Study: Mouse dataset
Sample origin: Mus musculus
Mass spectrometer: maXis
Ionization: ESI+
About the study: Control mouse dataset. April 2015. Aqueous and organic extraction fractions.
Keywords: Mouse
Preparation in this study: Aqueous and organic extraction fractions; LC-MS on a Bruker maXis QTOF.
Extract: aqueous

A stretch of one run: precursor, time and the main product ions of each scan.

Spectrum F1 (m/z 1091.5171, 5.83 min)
462.2644 28
480.2840 23
538.2752 46
560.2677 38
561.2548 24
1087.4928 35
1088.5577 24
1089.4932 24
1089.5146 22
1091.5176 100

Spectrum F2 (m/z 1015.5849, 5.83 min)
337.2511 31
462.2652 100
463.2667 30
464.2707 10
480.2748 45
481.2786 13
498.2871 24
499.2927 13
502.2600 13
554.2389 9

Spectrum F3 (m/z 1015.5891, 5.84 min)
337.2535 16
462.2654 100
463.2687 27
480.2759 54
481.2817 28
482.2850 10
498.2863 28
499.2896 17
500.2913 11
516.2924 18

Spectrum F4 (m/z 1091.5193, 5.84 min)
462.2642 33
480.2826 25
518.1904 40
520.1816 27
538.2791 25
554.2529 27
560.2697 49
1034.5072 24
1088.5083 26
1091.5096 100

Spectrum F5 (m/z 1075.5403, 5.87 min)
155.0786 16
462.2649 20
500.2184 23
538.2781 20
539.2773 15
554.2210 19
560.2607 100
561.2610 34
591.3205 15
1075.5244 16

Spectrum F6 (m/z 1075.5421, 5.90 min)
208.0708 22
502.2166 19
536.2241 19
538.2751 45
540.1873 20
554.2338 29
560.2643 100
1055.5396 19
1073.5013 23
1075.5331 19

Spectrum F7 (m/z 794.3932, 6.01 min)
173.1272 100
174.1311 26
201.1215 62
229.1161 27
316.1501 40
337.2486 33
462.2633 32
473.2885 43
486.2531 23
554.2502 26

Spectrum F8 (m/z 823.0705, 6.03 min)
129.0997 31
173.1281 100
201.1230 32
219.0745 33
229.1218 27
258.1423 30
316.1493 32
362.0996 33
554.2448 46
775.8721 40

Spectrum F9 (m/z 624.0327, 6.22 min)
477.9895 5
540.0057 11
558.0162 4
622.0294 100

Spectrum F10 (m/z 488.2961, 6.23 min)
135.1156 10
173.1265 10
188.1505 7
234.1590 10
246.2275 8
269.1446 10
271.1530 11
323.2404 9
409.3097 8
488.2933 100

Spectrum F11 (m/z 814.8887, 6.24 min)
169.1313 28
173.1273 100
201.1221 36
211.1513 17
213.0943 19
219.0775 27
228.1437 28
247.0734 19
316.1517 35
554.2381 26

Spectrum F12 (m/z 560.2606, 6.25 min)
129.1025 18
242.0010 26
294.1725 15
337.2499 20
411.3201 21
506.2302 25
508.2469 15
524.2464 16
554.2367 18
560.2642 100

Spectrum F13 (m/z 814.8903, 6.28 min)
169.1287 22
173.1283 100
174.1299 32
201.1217 34
240.1321 23
247.0715 23
316.1545 34
554.2410 33
555.2692 26
674.8249 25

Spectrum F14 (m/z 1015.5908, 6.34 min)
337.2525 18
462.2650 100
463.2687 35
464.2796 52
465.2839 29
480.2776 77
482.2750 18
498.2867 29
499.2904 18
520.2611 24

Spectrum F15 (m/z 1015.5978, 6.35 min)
126.0251 15
337.2559 21
462.2658 100
463.2682 31
464.2831 34
480.2758 67
481.2683 22
482.2813 18
498.2826 31
522.2758 15

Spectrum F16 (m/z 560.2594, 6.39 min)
337.2496 20
506.2383 16
519.2429 17
522.2675 15
523.2861 15
526.2631 22
538.2504 18
557.2554 17
558.2245 22
560.2610 100

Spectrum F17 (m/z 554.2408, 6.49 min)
377.2801 10
475.3324 13
502.3104 6
518.1995 12
520.2336 9
536.2291 25
537.2709 8
538.2517 22
539.2520 10
554.2432 100

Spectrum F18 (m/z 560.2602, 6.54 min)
464.2708 16
486.2530 51
506.2237 38
522.2692 25
524.2460 28
526.2494 17
538.2556 17
540.2696 34
555.2390 18
560.2568 100

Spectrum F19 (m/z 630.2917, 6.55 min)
175.1182 8
203.1792 10
520.2368 14
529.2825 8
538.2493 100
539.2584 25
554.2473 9
556.2568 11
557.2598 11
558.2590 13

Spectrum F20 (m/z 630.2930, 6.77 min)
102.0535 17
349.1222 15
379.0906 13
536.2273 13
538.2493 100
539.2475 25
540.2401 14
556.2539 37
561.2692 17
611.3544 17

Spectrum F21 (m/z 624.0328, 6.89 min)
540.0042 15
622.0284 100

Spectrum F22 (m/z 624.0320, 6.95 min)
477.9879 5
540.0047 12
622.0285 100

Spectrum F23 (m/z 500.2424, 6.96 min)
107.0871 22
126.0218 53
135.1186 25
159.1171 20
208.0624 43
215.1775 26
321.2586 23
339.2656 35
464.2810 100
465.2879 47

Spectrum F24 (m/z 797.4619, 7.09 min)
129.1067 42
136.0739 26
187.1479 22
189.1588 23
217.1907 21
219.1717 22
247.2097 23
423.3583 100
424.3645 31
441.3694 53

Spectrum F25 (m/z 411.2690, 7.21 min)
130.9953 9
168.1724 8
215.9412 8
218.9935 8
243.9219 9
281.1839 9
304.3492 10
323.2215 10
409.2585 11
411.2697 100

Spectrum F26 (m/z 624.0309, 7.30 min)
477.9909 5
540.0042 14
558.0190 5
622.0286 100

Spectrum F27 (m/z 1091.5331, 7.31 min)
446.1610 13
470.2287 12
507.1190 38
685.3887 14
792.0880 13
821.4395 14
833.9528 15
868.3944 13
1080.1278 15
1091.5358 100

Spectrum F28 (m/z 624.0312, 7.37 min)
393.9697 5
477.9881 5
540.0060 15
558.0135 5
622.0285 100

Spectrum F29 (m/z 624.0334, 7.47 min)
477.9902 5
540.0067 14
558.0145 4
622.0289 100

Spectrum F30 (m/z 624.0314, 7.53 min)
477.9895 5
540.0057 13
622.0286 100

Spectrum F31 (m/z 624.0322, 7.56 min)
393.9710 4
477.9872 5
540.0051 14
622.0286 100

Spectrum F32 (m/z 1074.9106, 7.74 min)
230.1131 50
257.1230 77
275.1339 62
287.1331 53
376.1790 100
487.2445 96
504.2377 55
617.3215 81
640.8087 59
843.4227 55

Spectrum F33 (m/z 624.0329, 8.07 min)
477.9883 6
540.0042 13
558.0151 4
622.0286 100

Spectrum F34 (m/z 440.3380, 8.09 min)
121.1002 34
135.1162 26
147.1163 19
149.1312 21
159.1181 26
189.1600 33
201.1642 24
203.1804 37
205.1917 27
440.3359 100

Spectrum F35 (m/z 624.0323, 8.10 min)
477.9887 4
540.0042 12
558.0124 4
622.0282 100

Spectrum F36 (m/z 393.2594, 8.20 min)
107.0938 10
111.1204 10
144.0986 13
149.0189 15
184.0707 12
205.1959 10
229.1338 10
235.2009 11
288.0434 10
393.2579 100

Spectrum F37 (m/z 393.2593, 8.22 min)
99.0435 7
149.0200 8
193.9452 7
196.0852 7
239.1371 8
241.1479 7
311.0066 8
364.2845 8
391.2274 8
393.2603 100

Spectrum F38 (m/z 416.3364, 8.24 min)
103.0405 10
133.0616 15
135.1137 14
153.1237 9
210.2269 9
237.2195 12
304.1168 9
332.9641 9
414.3610 10
416.3334 100

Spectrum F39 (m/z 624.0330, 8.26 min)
477.9900 4
540.0045 13
558.0173 4
622.0290 100

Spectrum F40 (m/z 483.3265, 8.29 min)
104.1072 31
124.9991 15
162.0226 5
184.0726 100
185.0757 10
186.0766 5
225.2282 6
299.2573 9
300.2657 8
465.2915 5

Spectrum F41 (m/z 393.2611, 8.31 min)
151.1094 32
156.0749 24
190.9745 18
204.9623 18
212.9833 18
337.1980 22
337.2401 24
377.0515 18
391.2536 37
393.2598 100

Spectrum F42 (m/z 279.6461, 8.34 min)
104.1067 60
110.9745 60
118.9199 39
124.9985 75
136.9304 95
154.9425 68
166.0632 80
184.0733 100
192.9581 33
240.1011 76

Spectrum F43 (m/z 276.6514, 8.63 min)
104.1073 30
136.9308 44
156.9202 21
162.9440 38
163.0173 25
180.9563 50
184.0722 100
192.9566 27
210.9682 23
228.9806 24

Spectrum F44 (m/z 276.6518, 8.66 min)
104.1089 81
112.9916 58
136.9300 43
148.0329 27
162.9476 78
180.9600 39
184.0717 100
196.9279 27
215.9532 28
237.9958 30

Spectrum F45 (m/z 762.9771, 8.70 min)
104.1070 100
184.0747 26
459.2451 55
478.3231 24
485.7698 14
515.3116 34
515.8141 22
518.3201 62
519.3169 15
762.9742 21

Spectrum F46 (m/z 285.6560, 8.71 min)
104.1063 47
112.9908 39
124.9993 34
136.9311 81
154.9411 37
162.9465 64
180.9601 43
184.0735 100
192.9589 35
210.9659 24

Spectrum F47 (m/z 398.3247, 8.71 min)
98.9842 14
118.9229 17
136.9263 19
144.1024 33
154.9822 16
164.1499 14
184.0695 26
237.2218 15
340.2620 15
398.3240 100

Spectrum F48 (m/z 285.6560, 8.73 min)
104.1073 47
112.9912 36
118.9198 36
124.9996 50
136.9316 64
154.9407 36
162.9460 52
180.9573 43
184.0727 100
192.9568 32

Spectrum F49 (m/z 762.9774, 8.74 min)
104.1067 100
129.1036 17
184.0735 47
459.2464 62
460.2513 24
478.3230 44
496.3488 20
515.3113 27
515.8149 20
518.3197 53

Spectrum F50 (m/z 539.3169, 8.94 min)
104.1071 18
184.0728 29
217.0366 9
293.1768 8
339.2092 7
339.2832 17
372.1805 9
475.2113 10
483.2459 8
539.3177 100

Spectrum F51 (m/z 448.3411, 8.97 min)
95.0890 15
119.0841 14
137.1316 12
144.1024 12
149.0905 12
149.1296 11
157.0487 18
184.0723 11
251.1236 10
448.3404 100

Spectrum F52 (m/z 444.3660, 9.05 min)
144.1028 30
145.0459 31
165.1102 15
220.0110 14
267.1860 13
317.6544 12
367.2748 15
383.1612 15
401.1692 13
444.3683 100

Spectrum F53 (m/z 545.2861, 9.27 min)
146.9802 37
184.0719 28
341.3031 100
342.3080 16
459.2166 29
461.2609 29
477.2255 51
478.2295 11
487.2743 26
495.2348 21

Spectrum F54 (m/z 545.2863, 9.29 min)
146.9815 34
184.0734 28
341.3027 100
342.3060 26
459.2163 27
461.2608 39
477.2253 62
478.2327 23
487.2774 26
495.2368 25

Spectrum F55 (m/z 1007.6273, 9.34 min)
184.0723 7
216.0613 8
341.3035 84
342.3072 24
421.2700 12
464.3136 30
482.3227 100
483.3251 24
524.3677 11
526.3097 8

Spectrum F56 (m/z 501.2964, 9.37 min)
136.9303 12
195.0020 18
210.9672 14
290.9330 12
308.9422 14
341.3034 35
443.2537 17
461.2615 100
477.2260 16
495.2350 9

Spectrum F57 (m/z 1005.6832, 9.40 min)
104.1072 7
184.0727 16
341.3044 8
482.3219 8
524.3691 100
525.3739 29

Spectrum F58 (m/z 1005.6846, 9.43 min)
104.1068 13
184.0727 23
341.3032 11
482.3217 13
506.3606 7
524.3701 100
525.3721 30
526.3768 5

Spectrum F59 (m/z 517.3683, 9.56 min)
104.1081 8
136.9277 7
184.0721 16
313.2851 9
317.1843 11
349.2602 6
445.2454 7
459.2477 7
477.2250 11
517.3703 100

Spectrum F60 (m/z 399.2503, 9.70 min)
115.9625 22
117.9598 25
184.0768 20
220.9655 17
290.9402 16
341.2624 17
347.9855 16
393.9720 20
394.9549 17
399.2469 100

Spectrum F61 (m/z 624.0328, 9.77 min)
477.9886 5
540.0054 14
558.0170 5
622.0292 100

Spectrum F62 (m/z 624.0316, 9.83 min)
477.9877 5
540.0051 11
622.0289 100

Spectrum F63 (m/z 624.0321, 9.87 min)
475.9903 5
477.9870 6
540.0052 15
558.0149 6
622.0289 100

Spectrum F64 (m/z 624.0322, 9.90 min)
393.9706 4
477.9894 6
540.0069 13
558.0145 6
622.0287 100

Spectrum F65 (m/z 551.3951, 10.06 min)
112.0279 20
131.0010 41
197.1182 46
206.1237 31
243.1422 40
263.2366 19
319.1931 39
337.2046 51
374.2561 100
374.7593 47

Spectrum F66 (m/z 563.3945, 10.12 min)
131.0010 58
209.1181 100
243.1445 37
263.2367 29
319.1933 52
337.2045 48
343.1950 42
374.7566 30
386.2554 100
386.7574 72

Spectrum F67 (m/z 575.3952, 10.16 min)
95.0868 33
104.1089 23
131.0007 68
209.1186 51
221.1196 84
367.1918 55
374.2562 26
398.2583 100
398.7605 37
515.3089 35

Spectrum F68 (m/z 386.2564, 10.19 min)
131.0016 100
149.0114 27
163.0987 21
172.0999 48
181.1023 34
209.1178 64
319.1925 48
337.2062 51
343.1937 67
361.2057 22

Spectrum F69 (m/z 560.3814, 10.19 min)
131.0011 61
197.1169 28
209.1187 95
319.1941 49
335.1662 61
337.2050 35
343.1916 35
386.2591 100
386.7560 31
411.1950 27

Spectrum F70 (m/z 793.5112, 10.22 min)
319.1925 84
320.1968 19
337.2033 100
338.2067 24
393.2292 83
395.2349 10
439.2360 35
440.2439 9
605.5491 24
606.5466 12

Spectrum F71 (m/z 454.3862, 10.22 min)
107.0835 16
144.1039 18
163.1477 17
184.0696 17
319.1953 29
335.1685 18
337.2034 52
395.3165 22
435.2831 13
454.3879 100

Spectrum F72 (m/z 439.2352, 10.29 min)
155.0046 12
178.0197 7
319.1928 83
320.1974 20
321.1969 6
337.2041 100
338.2088 13
339.2076 8
341.3086 6
355.2140 7

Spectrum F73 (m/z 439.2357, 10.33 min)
113.0949 9
155.0095 13
155.0491 10
263.2447 10
288.7329 9
319.1927 71
320.1950 21
337.2038 100
338.2051 32
341.3063 12

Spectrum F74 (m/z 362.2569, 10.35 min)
95.0848 25
112.0277 27
130.9983 62
149.0107 26
197.1166 34
317.1770 100
318.1803 29
319.1945 26
335.1914 65
337.2042 80

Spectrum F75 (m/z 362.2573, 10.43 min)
131.0016 22
223.0497 30
313.2014 37
317.1773 100
318.1791 26
319.1965 33
331.2195 24
335.1884 47
337.2047 39
355.2215 23

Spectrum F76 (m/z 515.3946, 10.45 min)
112.0280 39
131.0006 39
223.0494 33
231.1429 100
295.1948 46
313.2036 46
331.2108 29
350.2566 95
350.7560 55
387.2395 33

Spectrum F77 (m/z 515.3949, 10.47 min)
112.0288 77
223.0463 90
231.1403 100
295.1934 47
313.2032 44
313.2703 44
331.2141 36
350.2567 76
350.7580 73
387.2402 66

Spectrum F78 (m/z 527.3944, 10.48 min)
98.9837 13
155.0093 16
197.1173 11
231.1416 24
341.3041 100
342.3078 29
354.3015 20
362.2564 22
362.7608 11
421.2672 15

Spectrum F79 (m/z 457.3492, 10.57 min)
295.1935 30
313.2008 26
319.1910 22
319.2215 13
320.1962 16
329.2045 10
331.2110 21
337.2010 18
349.2318 10
457.3479 100

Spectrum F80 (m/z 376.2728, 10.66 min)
112.0276 68
131.0010 62
149.0102 21
223.0481 50
244.1494 20
321.2085 71
322.2111 15
339.2195 100
340.2228 15
357.2304 21

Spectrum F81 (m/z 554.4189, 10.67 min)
112.0282 61
131.0013 34
197.1172 22
207.1303 25
223.0480 40
244.1486 89
321.2097 39
339.2196 58
376.2706 100
376.7715 50

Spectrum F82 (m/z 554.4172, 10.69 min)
112.0280 87
131.0011 50
223.0483 40
244.1499 100
319.1968 20
321.2085 60
339.2185 43
376.2704 77
376.7714 85
377.2733 27

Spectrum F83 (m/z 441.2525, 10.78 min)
270.1808 10
320.1870 9
321.2078 78
322.2119 20
337.1997 9
339.2211 100
340.2223 24
357.2305 31
358.2270 14
395.2410 11

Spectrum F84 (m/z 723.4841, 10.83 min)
184.0710 4
367.1944 100
367.2790 10
368.1972 30
369.2022 10
379.2757 8
385.1992 7

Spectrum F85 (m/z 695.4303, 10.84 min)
339.2887 22
351.2186 5
367.1927 100
368.1978 28
369.1972 5
377.2619 4
379.2793 19
380.2838 5

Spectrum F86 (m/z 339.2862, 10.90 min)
142.9978 15
164.9962 14
170.9946 15
174.9880 16
185.0105 20
186.9818 14
189.0034 17
319.1928 100
320.1958 26
337.2035 94

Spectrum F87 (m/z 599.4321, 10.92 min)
104.1057 6
146.9787 5
319.1929 79
320.1959 19
321.1969 5
337.2032 100
338.2061 19
355.2153 9
543.3395 26
544.3466 4

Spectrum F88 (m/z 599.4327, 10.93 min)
104.1057 8
319.1936 69
320.1984 17
337.2041 100
338.2079 23
355.2120 8
543.3408 30
544.3391 5

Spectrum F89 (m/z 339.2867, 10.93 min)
110.9742 11
157.0157 11
170.9943 20
174.9896 12
182.9949 11
189.0028 12
190.9999 14
199.0038 11
319.1936 41
337.2042 100

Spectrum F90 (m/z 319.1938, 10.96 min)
91.0551 15
107.0856 23
110.9816 13
128.9871 10
147.1170 10
161.1327 18
189.1652 11
239.1025 11
263.2361 14
319.1946 100

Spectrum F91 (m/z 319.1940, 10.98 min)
109.1016 10
110.9778 10
111.9809 9
119.0852 15
121.1026 12
147.1130 9
161.1328 10
193.0897 12
239.1402 9
319.1942 100

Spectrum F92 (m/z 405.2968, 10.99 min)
184.0703 31
264.2649 11
319.1922 64
320.1992 15
321.1984 13
337.2053 100
338.2035 29
355.2168 10
403.2776 15
405.2920 14

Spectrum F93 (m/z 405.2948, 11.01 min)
140.0862 9
184.0702 29
237.0458 8
264.2740 12
319.1944 89
320.1971 18
337.2026 100
338.2090 31
355.2115 22
405.2954 11

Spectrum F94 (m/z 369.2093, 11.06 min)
104.9961 12
110.9759 10
119.0835 11
224.0728 10
241.0973 8
278.1254 9
291.1375 11
341.1962 11
367.1905 16
369.2073 100

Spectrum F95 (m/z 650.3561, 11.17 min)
184.0706 32
186.0759 27
204.0867 27
261.0258 42
367.1895 36
369.2100 59
467.7912 46
468.2891 33
569.8356 27
650.3566 100

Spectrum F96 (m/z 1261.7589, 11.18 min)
126.0550 4
138.0547 5
144.0665 5
168.0643 5
186.0757 28
204.0864 51
205.0895 7
366.1389 100
367.1415 19
572.5226 9

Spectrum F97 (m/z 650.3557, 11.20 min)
138.0547 27
186.0747 49
187.0763 24
204.0855 47
279.0363 28
310.1548 26
345.2099 27
467.7867 45
468.2916 50
650.3588 100

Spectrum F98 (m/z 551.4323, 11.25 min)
257.2468 16
285.2223 20
295.1944 74
296.2001 17
313.2039 100
314.2043 14
331.2123 61
332.2229 21
411.3726 27
412.3939 15

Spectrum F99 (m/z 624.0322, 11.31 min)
477.9879 4
540.0065 13
558.0142 5
622.0289 100

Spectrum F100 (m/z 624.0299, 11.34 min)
477.9881 4
540.0068 12
558.0151 4
622.0293 100

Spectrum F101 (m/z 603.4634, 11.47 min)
319.1897 8
321.2089 56
322.2129 13
337.2029 7
339.2191 100
340.2227 16
357.2297 16
358.2368 5

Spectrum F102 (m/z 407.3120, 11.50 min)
184.0710 19
221.1902 6
319.2007 12
321.2097 66
322.2147 26
339.2193 100
340.2261 43
341.2238 8
357.2322 31
360.3177 6

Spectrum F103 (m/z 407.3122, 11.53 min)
264.2664 8
319.1913 10
321.2083 100
322.2090 13
337.2109 8
339.2185 86
340.2216 18
357.2230 17
360.3225 10
407.3130 14

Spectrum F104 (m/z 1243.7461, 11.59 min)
126.0530 5
138.0528 8
144.0642 8
168.0627 6
186.0750 27
204.0855 58
366.1378 100
367.1424 17
518.4985 6
536.5008 8

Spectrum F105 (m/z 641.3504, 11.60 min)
144.0641 37
168.0674 25
186.0761 59
204.0843 26
260.0382 24
264.2677 63
339.2159 30
459.2860 57
560.3334 28
641.3415 100

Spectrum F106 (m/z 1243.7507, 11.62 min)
126.0539 6
138.0540 12
144.0645 8
168.0654 7
186.0747 29
204.0858 52
366.1382 100
367.1422 22
518.4892 4
536.4986 8

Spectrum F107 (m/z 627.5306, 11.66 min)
136.9203 100
154.9315 38
177.9458 43
195.9578 44
505.2622 41
523.2756 68
524.2786 22
541.2841 79
542.2904 21
624.0426 38

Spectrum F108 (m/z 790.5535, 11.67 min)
184.0729 100
185.0753 6
265.2490 5
352.2820 6
603.5327 11
604.5312 10
605.5472 25
606.5500 7
788.6116 5

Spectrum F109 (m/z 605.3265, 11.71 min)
104.1079 33
136.9210 17
184.0732 100
213.9637 13
321.2072 20
339.2169 15
340.2244 14
347.2243 12
547.2629 10
590.4399 12

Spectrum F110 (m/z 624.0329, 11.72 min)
475.9918 5
477.9873 6
540.0038 13
558.0176 5
622.0286 100

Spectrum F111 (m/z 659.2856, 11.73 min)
144.0715 5
165.1613 5
204.0885 9
238.0581 5
275.1859 5
347.2255 9
367.0515 5
642.0482 5
657.3615 7
659.2836 100

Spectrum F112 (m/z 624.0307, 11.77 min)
477.9916 5
540.0068 15
558.0139 4
622.0291 100

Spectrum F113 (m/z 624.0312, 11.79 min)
477.9870 4
540.0045 13
622.0288 100

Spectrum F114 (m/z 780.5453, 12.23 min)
137.1291 6
146.9809 32
184.0733 100
185.0788 7
575.5006 8
597.4851 10
639.5707 6
721.4724 11
722.4877 9
780.5472 19

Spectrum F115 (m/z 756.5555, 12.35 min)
124.9990 3
146.9805 4
184.0734 63
185.0742 4
186.0790 3
575.4568 3
617.5942 3
754.0648 5
754.5630 3
756.5571 100

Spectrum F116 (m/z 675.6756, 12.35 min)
109.1028 13
123.1158 9
184.0729 55
191.1835 9
264.2667 9
303.3028 13
321.3159 33
338.3394 100
339.3438 40
576.5023 13

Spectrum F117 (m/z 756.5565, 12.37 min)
124.9965 4
126.0549 2
184.0723 47
185.0753 3
502.3323 2
753.5283 3
753.5516 2
754.0600 6
754.5478 3
756.5575 100

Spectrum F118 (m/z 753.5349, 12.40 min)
146.9821 5
184.0729 100
185.0758 6
282.2767 5
336.2114 6
354.2330 4
